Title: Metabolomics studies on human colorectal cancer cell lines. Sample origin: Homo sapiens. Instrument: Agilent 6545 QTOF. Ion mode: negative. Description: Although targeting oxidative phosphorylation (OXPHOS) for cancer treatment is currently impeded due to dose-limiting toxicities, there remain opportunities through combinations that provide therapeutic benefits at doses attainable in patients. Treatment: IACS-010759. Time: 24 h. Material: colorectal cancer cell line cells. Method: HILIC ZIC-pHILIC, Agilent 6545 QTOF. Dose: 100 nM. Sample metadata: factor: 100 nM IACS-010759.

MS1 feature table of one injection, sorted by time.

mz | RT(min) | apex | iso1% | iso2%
138.001 | 15.36 | 4.0e3 | - | -
353.101 | 15.36 | 3.3e3 | - | -
155.962 | 15.36 | 3.2e3 | - | -
189.034 | 15.36 | 2.9e3 | - | -
361.010 | 15.37 | 4.3e3 | - | -
644.957 | 15.37 | 2.3e3 | - | -
391.907 | 15.37 | 2.2e3 | - | -
310.922 | 15.39 | 3.1e3 | - | -
361.028 | 15.39 | 2.9e3 | - | -
603.986 | 15.39 | 2.7e3 | - | -
214.090 | 15.39 | 2.4e3 | - | -
462.087 | 15.41 | 2.4e3 | - | -
373.089 | 15.41 | 2.3e3 | - | -
242.051 | 15.42 | 3.3e3 | - | -
79.958 | 15.42 | 2.9e3 | - | -
87.020 | 15.42 | 2.7e3 | - | -
166.069 | 15.44 | 2.6e3 | - | -
290.087 | 15.45 | 5.4e3 | - | -
96.990 | 15.45 | 4.1e3 | - | -
113.024 | 15.45 | 3.4e3 | - | -
234.926 | 15.46 | 4.6e3 | - | -
290.109 | 15.47 | 2.7e3 | - | -
336.919 | 15.47 | 2.3e3 | - | -
477.728 | 15.47 | 2.2e3 | - | -
191.065 | 15.51 | 3.6e3 | - | -
89.024 | 15.52 | 9.4e3 | - | -
89.037 | 15.52 | 5.4e3 | - | -
235.007 | 15.52 | 3.1e3 | - | -
187.060 | 15.52 | 2.3e3 | - | -
289.909 | 15.53 | 4.1e3 | - | -
233.942 | 15.53 | 3.8e3 | - | -
444.995 | 15.53 | 3.3e3 | - | -
418.097 | 15.53 | 3.3e3 | - | -
326.058 | 15.54 | 3.5e3 | - | -
664.115 | 15.55 | 4.8e3 | - | -
143.035 | 15.55 | 2.6e3 | - | -
179.034 | 15.56 | 2.3e3 | - | -
172.846 | 15.57 | 7.4e3 | - | -
287.910 | 15.57 | 7.1e3 | - | -
179.072 | 15.57 | 6.0e3 | - | -
382.571 | 15.57 | 5.1e3 | - | -
171.832 | 15.59 | 2.7e3 | - | -
346.892 | 15.60 | 9.9e3 | - | -
168.851 | 15.60 | 6.1e3 | - | -
120.053 | 15.60 | 4.4e3 | - | -
312.926 | 15.60 | 3.1e3 | - | -
176.825 | 15.60 | 2.2e3 | - | -
382.549 | 15.61 | 1.1e4 | 26 | -
288.927 | 15.61 | 1.0e4 | 18 | -
308.118 | 15.61 | 9.3e3 | - | -
788.086 | 15.61 | 4.0e3 | - | -
209.951 | 15.62 | 7.1e3 | - | -
283.048 | 15.62 | 3.4e3 | - | -
212.947 | 15.62 | 2.5e3 | - | -
329.116 | 15.62 | 2.2e3 | - | -
768.106 | 15.62 | 2.2e3 | - | -
283.029 | 15.63 | 6.2e3 | - | -
255.841 | 15.63 | 2.7e3 | - | -
331.000 | 15.63 | 2.6e3 | - | -
233.039 | 15.63 | 2.5e3 | - | -
364.909 | 15.63 | 2.4e3 | - | -
137.986 | 15.64 | 8.0e3 | - | -
288.973 | 15.64 | 6.0e3 | - | -
319.005 | 15.64 | 2.5e3 | - | -
257.837 | 15.64 | 2.4e3 | - | -
134.047 | 15.65 | 3.0e3 | - | -
219.845 | 15.65 | 2.6e3 | - | -
332.914 | 15.65 | 2.5e3 | - | -
404.037 | 15.65 | 2.1e3 | - | -
170.848 | 15.66 | 9.2e3 | - | -
336.897 | 15.66 | 5.1e3 | - | -
212.931 | 15.66 | 4.6e3 | - | -
344.040 | 15.66 | 3.1e3 | - | -
218.033 | 15.66 | 3.0e3 | - | -
167.836 | 15.66 | 2.6e3 | - | -
154.052 | 15.66 | 2.6e3 | - | -
434.124 | 15.66 | 2.4e3 | - | -
361.006 | 15.68 | 5.4e3 | - | -
767.107 | 15.68 | 5.1e3 | - | -
118.900 | 15.68 | 4.6e3 | - | -
211.949 | 15.68 | 3.3e3 | - | -
344.064 | 15.68 | 2.1e3 | - | -
526.038 | 15.68 | 2.1e3 | - | -
94.925 | 15.69 | 8.3e3 | - | -
268.901 | 15.69 | 4.6e3 | - | -
312.928 | 15.69 | 3.7e3 | - | -
136.862 | 15.69 | 3.6e3 | - | -
258.981 | 15.69 | 3.6e3 | - | -
174.828 | 15.70 | 7.4e3 | - | -
312.907 | 15.70 | 6.2e3 | - | -
94.938 | 15.70 | 3.9e3 | - | -
174.844 | 15.70 | 3.6e3 | - | -
234.940 | 15.70 | 3.3e3 | - | -
260.979 | 15.70 | 3.1e3 | - | -
139.014 | 15.70 | 2.6e3 | - | -
338.970 | 15.70 | 2.5e3 | - | -
342.046 | 15.70 | 2.1e3 | - | -
197.807 | 15.71 | 9.5e3 | - | -
132.867 | 15.71 | 8.9e3 | - | -
958.969 | 15.71 | 8.1e3 | 19 | -
195.810 | 15.71 | 7.1e3 | - | -
211.931 | 15.71 | 6.3e3 | - | -
92.940 | 15.71 | 6.1e3 | - | -
252.033 | 15.71 | 5.6e3 | - | -
257.818 | 15.71 | 5.1e3 | - | -
195.827 | 15.71 | 3.9e3 | - | -
268.920 | 15.71 | 2.9e3 | - | -
270.898 | 15.71 | 2.5e3 | - | -
252.014 | 15.72 | 1.1e4 | 21 | -
330.917 | 15.72 | 5.2e3 | - | -
159.045 | 15.72 | 4.5e3 | - | -
254.881 | 15.72 | 3.9e3 | - | -
330.938 | 15.72 | 2.8e3 | - | -
526.065 | 15.72 | 2.6e3 | - | -
150.889 | 15.72 | 2.4e3 | - | -
134.865 | 15.73 | 1.0e4 | - | -
115.040 | 15.73 | 5.3e3 | - | -
424.031 | 15.73 | 4.8e3 | - | -
257.937 | 15.73 | 4.1e3 | - | -
288.994 | 15.73 | 3.1e3 | - | -
134.893 | 15.73 | 3.1e3 | - | -
332.857 | 15.73 | 2.3e3 | - | -
92.928 | 15.74 | 1.0e4 | - | -
258.939 | 15.74 | 5.8e3 | - | -
404.013 | 15.74 | 5.5e3 | - | -
199.805 | 15.74 | 4.8e3 | - | -
434.098 | 15.74 | 4.8e3 | - | -
252.883 | 15.74 | 3.6e3 | - | -
314.904 | 15.74 | 3.3e3 | - | -
194.905 | 15.74 | 3.2e3 | - | -
169.834 | 15.74 | 3.2e3 | - | -
162.839 | 15.74 | 3.0e3 | - | -
115.053 | 15.74 | 2.7e3 | - | -
436.109 | 15.74 | 2.6e3 | - | -
494.992 | 15.74 | 2.5e3 | - | -
404.036 | 15.74 | 2.5e3 | - | -
252.902 | 15.74 | 2.4e3 | - | -
268.009 | 15.74 | 2.3e3 | - | -
97.029 | 15.74 | 2.3e3 | - | -
199.821 | 15.74 | 2.2e3 | - | -
258.061 | 15.74 | 2.2e3 | - | -
160.842 | 15.75 | 3.7e3 | - | -
290.907 | 15.75 | 2.7e3 | - | -
259.931 | 15.75 | 2.3e3 | - | -
715.098 | 15.75 | 2.1e3 | - | -
78.930 | 15.77 | 8.7e3 | - | -
159.029 | 15.77 | 8.3e3 | - | -
424.033 | 15.77 | 4.7e3 | - | -
197.825 | 15.77 | 4.4e3 | - | -
372.051 | 15.77 | 2.6e3 | - | -
118.914 | 15.77 | 2.6e3 | - | -
276.930 | 15.77 | 2.2e3 | - | -
435.104 | 15.78 | 9.7e3 | - | -
196.903 | 15.78 | 3.7e3 | - | -
406.016 | 15.78 | 2.7e3 | - | -
450.028 | 15.78 | 2.5e3 | - | -
255.821 | 15.79 | 4.5e3 | - | -
132.882 | 15.79 | 4.0e3 | - | -
171.012 | 15.79 | 3.7e3 | - | -
212.930 | 15.80 | 4.1e3 | - | -
391.091 | 15.80 | 2.3e3 | - | -
424.055 | 15.81 | 2.7e3 | - | -
80.928 | 15.82 | 1.1e4 | - | -
364.909 | 15.82 | 2.6e3 | - | -
218.069 | 15.82 | 2.5e3 | - | -
368.042 | 15.83 | 7.2e3 | - | -
78.968 | 15.83 | 3.7e3 | - | -
189.039 | 15.83 | 2.4e3 | - | -
425.993 | 15.83 | 2.1e3 | - | -
291.083 | 15.84 | 9.3e3 | - | -
348.889 | 15.84 | 8.4e3 | - | -
154.037 | 15.84 | 5.1e3 | - | -
342.025 | 15.84 | 3.9e3 | - | -
285.064 | 15.84 | 3.1e3 | - | -
344.999 | 15.84 | 2.6e3 | - | -
331.000 | 15.84 | 2.6e3 | - | -
290.068 | 15.86 | 6.3e3 | - | -
350.865 | 15.86 | 4.3e3 | - | -
211.949 | 15.86 | 2.8e3 | - | -
191.017 | 15.86 | 2.7e3 | - | -
390.018 | 15.86 | 2.2e3 | - | -
291.086 | 15.89 | 1.0e4 | - | -
269.016 | 15.89 | 4.0e3 | - | -
287.930 | 15.89 | 3.8e3 | - | -
267.017 | 15.89 | 3.8e3 | - | -
336.919 | 15.89 | 2.5e3 | - | -
267.035 | 15.89 | 2.3e3 | - | -
269.035 | 15.89 | 2.2e3 | - | -
213.088 | 15.90 | 3.2e3 | - | -
273.055 | 15.91 | 2.5e3 | - | -
382.177 | 15.91 | 2.1e3 | - | -
369.063 | 15.92 | 7.4e3 | - | -
361.089 | 15.92 | 4.5e3 | - | -
373.081 | 15.92 | 3.2e3 | - | -
329.117 | 15.92 | 2.7e3 | - | -
698.104 | 15.92 | 2.2e3 | - | -
383.175 | 15.94 | 7.2e3 | - | -
219.065 | 15.94 | 6.5e3 | - | -
698.076 | 15.94 | 4.3e3 | 36 | 46
720.057 | 15.94 | 4.0e3 | 34 | -
